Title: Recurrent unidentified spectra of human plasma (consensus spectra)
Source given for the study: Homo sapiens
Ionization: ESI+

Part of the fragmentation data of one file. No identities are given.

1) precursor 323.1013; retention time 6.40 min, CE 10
(135.0024, 2)
(142.9383, 6)
(161.0183, 4)
(164.9203, 2)
(265.0231, 10)
(277.0957, 100)
(278.0991, 7)
(280.9957, 2)
(281.0205, 2)
(282.9047, 9)
(282.9949, 4)
(283.0341, 4)
(283.0606, 4)
(294.8942, 2)
(300.9167, 6)
(300.9894, 6)
(318.9315, 4)
(323.1011, 72)

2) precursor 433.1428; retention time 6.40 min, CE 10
(256.0150, 1)
(258.0119, 1)
(410.8004, 1)
(433.1426, 100)

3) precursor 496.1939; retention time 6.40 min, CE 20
(80.9456, 1)
(104.1049, 2)
(110.0692, 1)
(161.0165, 1)
(184.0719, 2)
(230.0754, 1)
(235.0812, 9)
(240.1325, 1)
(268.1274, 1)
(292.1029, 10)
(310.1139, 2)
(450.1878, 2)
(451.1920, 1)
(477.8218, 2)
(478.1823, 3)
(478.3282, 1)
(480.1727, 1)
(496.1935, 100)

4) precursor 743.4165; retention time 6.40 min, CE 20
(743.4161, 100)

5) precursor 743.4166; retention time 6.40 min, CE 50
(138.0524, 19)
(154.0862, 50)
(193.0946, 25)
(224.1132, 17)
(237.1210, 24)
(308.1580, 42)
(328.1846, 16)
(364.1840, 65)
(393.2107, 19)
(402.2210, 13)
(407.2264, 83)
(436.2530, 65)
(438.2200, 14)
(467.2958, 13)
(498.2902, 32)
(541.3319, 31)
(669.3797, 53)
(743.4162, 100)

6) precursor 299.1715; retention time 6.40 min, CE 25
(86.0959, 70)
(87.0993, 3)
(89.0592, 4)
(90.0544, 100)
(110.0708, 9)
(133.0855, 4)
(161.0181, 12)
(164.9202, 3)
(197.1030, 6)
(204.9330, 7)
(208.0715, 7)
(222.9437, 3)
(225.0981, 55)
(226.1022, 4)
(252.9985, 3)
(276.9544, 11)
(293.1607, 6)
(294.9647, 4)

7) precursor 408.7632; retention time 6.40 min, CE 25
(154.0862, 59)
(171.1128, 100)
(172.0968, 61)
(197.1286, 9)
(215.1390, 37)
(262.1761, 19)
(306.1898, 15)
(314.7048, 53)
(315.2075, 14)
(336.7180, 74)
(337.2197, 22)
(345.2315, 9)
(367.2337, 10)
(378.2363, 9)
(399.7577, 21)
(400.2508, 20)
(400.7517, 8)
(408.7628, 19)

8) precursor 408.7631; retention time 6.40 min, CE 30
(128.0706, 8)
(154.0862, 100)
(155.0895, 7)
(171.1128, 89)
(172.0968, 44)
(184.1206, 7)
(197.1285, 18)
(214.1550, 10)
(215.1391, 43)
(243.1619, 8)
(262.1761, 14)
(306.1913, 10)
(314.7051, 20)
(336.7181, 28)
(337.2197, 9)
(341.2183, 7)
(367.2339, 17)
(384.2605, 9)

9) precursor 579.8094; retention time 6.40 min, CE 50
(70.0291, 12)
(70.0655, 30)
(84.0447, 18)
(84.0811, 100)
(86.0967, 28)
(90.0553, 26)
(102.0552, 14)
(112.0872, 18)
(129.1025, 73)
(147.0766, 21)
(173.0559, 13)
(225.1712, 38)
(253.1661, 12)
(382.2085, 21)
(399.2351, 26)
(442.2774, 14)
(470.2720, 17)
(555.3613, 18)

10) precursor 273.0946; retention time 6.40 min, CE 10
(62.0786, 1)
(107.0853, 1)
(123.1167, 1)
(161.0187, 3)
(167.0335, 3)
(214.9176, 4)
(230.9710, 3)
(231.8984, 4)
(232.0264, 1)
(232.9282, 4)
(232.9956, 1)
(239.1494, 4)
(245.0333, 1)
(254.2192, 3)
(255.0838, 43)
(255.2110, 3)
(270.9676, 1)
(273.0947, 100)

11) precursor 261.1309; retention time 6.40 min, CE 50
(55.0543, 10)
(56.0496, 11)
(56.9650, 35)
(67.0543, 8)
(69.0699, 7)
(70.0652, 11)
(72.9373, 6)
(79.0542, 8)
(81.0700, 6)
(84.0446, 100)
(84.9599, 13)
(86.0966, 67)
(91.0542, 9)
(93.0700, 6)
(105.0699, 8)
(118.0652, 8)
(146.0600, 9)
(261.1308, 23)

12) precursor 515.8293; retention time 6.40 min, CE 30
(154.0861, 72)
(171.1127, 22)
(172.0967, 100)
(197.1284, 15)
(214.1549, 11)
(215.1388, 32)
(232.1655, 16)
(263.1600, 22)
(342.2021, 19)
(367.2338, 22)
(384.2598, 9)
(384.7527, 13)
(385.2445, 65)
(386.2478, 8)
(421.7704, 18)
(430.2836, 11)
(476.3071, 17)
(515.8325, 33)
